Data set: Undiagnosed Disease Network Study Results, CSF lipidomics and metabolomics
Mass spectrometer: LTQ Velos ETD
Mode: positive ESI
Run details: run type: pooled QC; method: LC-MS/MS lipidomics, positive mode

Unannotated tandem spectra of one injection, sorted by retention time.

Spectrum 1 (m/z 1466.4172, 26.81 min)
1450.1636: 100
1407.0494: 53
1425.0088: 32
1414.6307: 32
1403.7856: 31
1407.7926: 29
1454.2144: 25
1449.1028: 24
1384.1750: 22
1412.7083: 22
1431.5695: 19
1423.1691: 19
1451.0648: 16
1399.9003: 14
1405.0654: 10
1350.2424: 10
1336.3994: 10
1419.3459: 10
1452.2648: 9
1376.1431: 9
1420.4839: 8
1434.1575: 7
1047.1948: 7
1464.3680: 7
1115.9287: 6
1418.3153: 6
1410.1913: 6
1097.1978: 5
1352.1517: 5
1119.1929: 5
1430.0250: 4
1382.4816: 4

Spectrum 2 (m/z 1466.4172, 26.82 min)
1447.0363: 100
1325.3837: 68
1419.8918: 48
1448.0891: 45
1426.1050: 44
1222.1373: 30
1096.9960: 27
1430.4734: 26
1104.0509: 23
1457.6488: 22
1406.0604: 21
1417.2627: 20
1193.0626: 20
1074.0686: 18
1267.0170: 18
1449.1934: 18
1388.8932: 16
1404.5757: 15
1108.0276: 14
1291.9666: 14
1333.7291: 14
1415.1428: 12
1351.1805: 12
1163.1310: 12
1445.1233: 11
1418.1444: 10
1381.1006: 10
1086.0750: 10
1407.1752: 9
1416.1515: 9
1083.7854: 8
1104.7324: 6
1397.9684: 6
1432.1854: 5
1381.7247: 5
1408.1863: 5

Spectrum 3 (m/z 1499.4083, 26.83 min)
281.0510: 100
221.0842: 92
341.0173: 69
149.0447: 65
225.0429: 59
299.0613: 44
355.0699: 43
207.0323: 41
266.9991: 38
147.0656: 36
285.0094: 32
359.0281: 27
282.0511: 23
400.9846: 22
415.0364: 19
239.0950: 18
342.0170: 18
222.0845: 16
326.9648: 16
356.0706: 15
283.0488: 13
265.0196: 13
343.0156: 13
360.0300: 12
324.9857: 11
209.0108: 11
344.9757: 11
401.9856: 10
286.0101: 9
300.0618: 9
416.0386: 8
226.0435: 7
361.0251: 6
357.0653: 6
267.9984: 6
208.0334: 6

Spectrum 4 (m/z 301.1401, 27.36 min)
240.2576: 100
283.1074: 11
284.1836: 6
81.0696: 5
209.0975: 5
242.8944: 5
196.0555: 4
255.2597: 4

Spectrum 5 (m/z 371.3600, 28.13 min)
244.2426: 100
259.2300: 66
245.2285: 66
258.2154: 61
289.2690: 57
288.2608: 57
162.1218: 52
234.2147: 51
190.2045: 49
260.2274: 48
274.2651: 48
204.2009: 46
243.2129: 44
176.1237: 43
148.1145: 41
136.1502: 40
216.1600: 39
230.2327: 38
261.2828: 36
135.0856: 36
147.1105: 35
149.1443: 31
163.1860: 30
203.1927: 30
235.2666: 30
175.1424: 29
189.1458: 29
220.2299: 28
217.1640: 28
275.2640: 28
248.2746: 26
354.9966: 26
218.2102: 26
150.1869: 26
205.2276: 25
206.2072: 25

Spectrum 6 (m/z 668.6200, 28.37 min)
370.3925: 100
651.6418: 17
650.5981: 16
283.3515: 8
659.9907: 8
633.5506: 5
613.2326: 3
632.6357: 3

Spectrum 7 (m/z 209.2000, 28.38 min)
148.9658: 100
191.0715: 85
166.9920: 55
139.0739: 25
100.1376: 10
153.1780: 7

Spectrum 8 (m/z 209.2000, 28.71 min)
149.0018: 100
191.0582: 87
166.9387: 63
182.1843: 35
139.1001: 27
153.1893: 4
152.1938: 4

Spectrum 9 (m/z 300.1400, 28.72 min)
282.2545: 100
283.2138: 77
245.0877: 40
240.1490: 28
217.1692: 17
152.1464: 9
168.1094: 9
258.2672: 8
264.2027: 6
244.0250: 6
160.1182: 6
199.1952: 6
239.2259: 5

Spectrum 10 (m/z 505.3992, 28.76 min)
487.4039: 100
488.3154: 72
445.3121: 55
497.2009: 52
447.2335: 49
469.2206: 25
253.0444: 24
387.0111: 23
389.1570: 18
448.1349: 16
471.4868: 15
446.2555: 14
489.0657: 14
356.8878: 13
449.4031: 11
470.2684: 11
463.3280: 11
477.4799: 11
478.4169: 11
431.4226: 10
411.4760: 10
220.0185: 8
442.3404: 8
428.5033: 7
283.3417: 7
421.2708: 7
388.2272: 7
438.2654: 6
311.2427: 6
284.7619: 6
383.3890: 6
303.2362: 6
271.0651: 6
403.3937: 6
269.0164: 6
366.2604: 5

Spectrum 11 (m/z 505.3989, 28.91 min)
505.3976: 100
488.2778: 51
487.3249: 49
496.9307: 28
447.3471: 27
445.1656: 20
469.4063: 15
446.2310: 15
449.3013: 11
389.2127: 9
387.2314: 8
388.3165: 8
329.3459: 8
470.1777: 8
443.7870: 7
252.9847: 7
411.1248: 7
421.1603: 7
383.3260: 6
416.0008: 6
462.7498: 6
431.1829: 5
355.3129: 5
378.1017: 5
139.1290: 4
473.2933: 4
271.1120: 4
424.2925: 4
420.2097: 4
417.2319: 4
283.0162: 4
337.2678: 4
306.1981: 4
370.1295: 4
293.0229: 4
305.2455: 4

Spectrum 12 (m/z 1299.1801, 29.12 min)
1280.0941: 100
1281.9906: 35
1250.0265: 34
1268.0780: 32
1280.9475: 18
1253.0425: 10
1240.0349: 9
1283.1289: 9
1266.1882: 8
1240.8901: 7
1148.9657: 7
674.9305: 7
1088.8678: 7

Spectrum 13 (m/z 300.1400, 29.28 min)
283.3124: 100
282.1221: 36
240.2340: 31
170.0104: 26
273.1623: 25
242.2363: 19
268.1320: 14
168.1704: 14
254.2585: 12
297.8468: 11

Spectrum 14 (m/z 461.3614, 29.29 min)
289.1002: 100
303.1761: 78
141.0498: 76
155.1378: 61
99.1234: 47
85.1125: 41
307.1119: 37
321.1646: 27
149.0352: 13
83.1173: 10
403.1164: 10
443.5172: 7
401.1716: 5
167.0739: 4

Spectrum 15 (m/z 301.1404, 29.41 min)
301.1451: 100
301.1992: 1
301.1863: 1
301.2182: 1

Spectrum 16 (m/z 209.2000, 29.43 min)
149.0307: 100
191.0015: 66
167.1664: 37
182.1822: 28
139.1177: 23
152.1996: 6
153.1122: 3

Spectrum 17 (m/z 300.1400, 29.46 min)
239.8405: 100
224.0565: 90
282.1263: 70
245.0856: 39
227.2556: 38
213.2443: 34
241.1121: 34
189.2079: 28
97.1296: 23
214.9689: 21
265.2805: 15

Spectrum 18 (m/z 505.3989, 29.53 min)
487.4937: 100
488.4014: 75
497.1390: 71
447.3731: 66
445.2176: 48
387.2131: 30
463.3083: 21
389.0770: 20
390.1319: 19
431.5115: 18
469.5417: 15
420.4019: 14
470.4706: 13
462.5127: 12
386.3390: 12
429.0739: 12
448.2334: 11
168.8880: 11
241.0740: 10
428.3636: 10
415.4452: 9
271.1020: 9
252.9423: 9
440.2834: 9
443.8066: 9
208.1161: 8
417.0256: 8
461.4832: 8
385.2779: 8
419.0608: 8
357.3127: 8
393.4080: 8
379.1645: 8
256.2784: 8
477.2029: 8
350.8578: 7

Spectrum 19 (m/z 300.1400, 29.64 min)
282.2574: 100
283.2461: 64
198.1635: 35
264.2207: 17
151.1037: 16
240.1705: 10
177.0220: 9
242.1473: 8
168.1881: 7
209.2313: 6
258.1021: 6
194.1643: 6
216.0395: 6
104.8867: 5

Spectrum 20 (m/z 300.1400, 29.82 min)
283.3158: 100
245.0806: 51
58.9957: 22
102.1088: 21
281.3077: 20
144.1234: 19
241.2527: 18
226.2149: 15
258.2612: 13
263.8662: 9
242.2028: 9
174.1239: 8

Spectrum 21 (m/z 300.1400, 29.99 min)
282.1551: 100
245.0701: 95
283.0888: 54
239.9494: 52
168.0036: 43
106.0686: 37
255.2259: 25
243.1066: 19
244.1364: 15
219.2578: 15
85.0395: 15
140.8273: 15
263.9266: 13
256.3210: 12

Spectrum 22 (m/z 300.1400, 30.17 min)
283.2694: 100
245.1300: 84
282.2666: 80
269.2391: 42
242.0042: 36
258.1266: 32
256.9498: 15
170.9912: 14
179.1563: 14
255.2427: 9
218.1333: 9
263.2459: 7
225.1358: 7

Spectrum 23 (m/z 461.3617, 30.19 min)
289.1111: 100
303.1773: 92
141.0718: 84
155.1034: 75
99.1250: 51
307.2005: 40
321.2900: 34
149.0141: 12
113.1289: 9
403.1585: 8
83.0769: 8
443.4806: 7
401.2464: 7
167.0510: 4

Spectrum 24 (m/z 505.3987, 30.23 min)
487.3469: 100
447.2272: 90
488.3923: 89
496.9873: 74
445.4746: 56
444.7006: 48
387.1583: 42
253.1364: 36
469.1795: 27
446.2637: 24
420.9216: 20
464.3078: 20
311.3009: 19
463.1358: 19
477.4352: 18
497.8376: 17
489.1624: 17
407.3571: 15
462.4168: 15
389.1905: 13
419.9099: 12
448.0831: 11
388.3349: 11
371.3124: 11
461.0834: 10
332.1626: 9
470.3061: 9
423.2002: 9
329.1811: 7
297.8473: 7
250.1007: 7
111.1013: 7
411.2879: 7
415.4934: 7
460.2663: 7
455.6584: 7

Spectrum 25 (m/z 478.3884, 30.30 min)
460.2948: 100
447.3522: 69
461.2723: 48
418.2947: 39
421.1803: 24
420.2066: 23
443.1184: 21
419.3179: 21
393.1261: 15
433.3712: 15
361.0398: 14
396.3202: 8
267.0186: 8
450.4699: 8
469.3531: 8
339.1882: 8
393.9372: 7
415.2510: 7
325.9722: 7
437.1692: 6
362.0832: 6
405.2318: 6
263.1407: 6
359.3323: 6
322.1628: 5
442.1924: 5
350.3294: 5
384.2982: 5
412.6631: 5
311.1149: 5
341.2369: 5
293.2214: 5
309.3342: 4
294.0799: 4
348.2233: 4
462.1791: 4

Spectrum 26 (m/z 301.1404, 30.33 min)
301.1443: 100
240.2601: 11
245.1326: 3
255.0063: 1
133.0702: 1
171.1113: 1
242.2688: 1

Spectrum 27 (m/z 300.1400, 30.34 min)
282.3044: 100
240.0136: 57
245.1948: 50
283.3225: 45
201.1514: 37
265.0979: 28
225.0833: 20
281.2321: 20
70.0967: 19
284.1840: 18
241.8269: 14
176.1703: 12
202.1855: 12
199.1516: 9

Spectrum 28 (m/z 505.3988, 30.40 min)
497.1063: 100
487.3374: 99
488.3726: 83
447.0104: 67
445.4803: 57
448.1758: 30
252.9556: 20
420.2838: 20
469.7013: 20
389.1411: 19
449.1383: 18
311.2147: 17
329.2715: 15
460.9566: 14
221.1354: 13
210.9829: 12
387.1447: 12
467.0684: 12
421.3667: 11
371.3062: 11
489.3862: 10
392.2598: 10
385.2233: 9
463.3207: 9
470.4985: 8
322.1633: 8
224.9280: 7
405.3624: 7
335.2714: 7
357.2947: 6
375.4151: 6
317.2076: 6
169.0078: 6
429.2470: 6
413.1772: 6
483.7756: 5

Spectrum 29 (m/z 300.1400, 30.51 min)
283.2987: 100
245.1216: 72
240.1830: 65
271.2576: 31
241.0642: 22
226.2792: 21
242.1514: 18
199.1108: 14
282.2681: 12
253.9297: 11

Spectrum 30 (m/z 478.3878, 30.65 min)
478.3850: 100
461.3103: 80
460.3658: 69
447.3610: 50
418.3388: 49
419.4009: 44
433.3879: 37
420.3935: 34
423.1034: 27
393.0036: 20
421.2714: 18
357.1432: 18
459.5515: 14
443.2045: 14
468.9277: 11
362.0262: 10
446.3867: 10
436.2396: 9
411.1413: 9
450.2872: 9
415.3173: 9
345.3517: 8
311.2730: 8
383.2804: 8
403.2035: 7
390.9839: 7
432.1302: 7
410.1891: 7
397.1953: 6
442.1354: 6
434.1960: 6
400.7121: 6
448.1687: 6
295.0618: 6
299.2634: 6
329.2818: 6
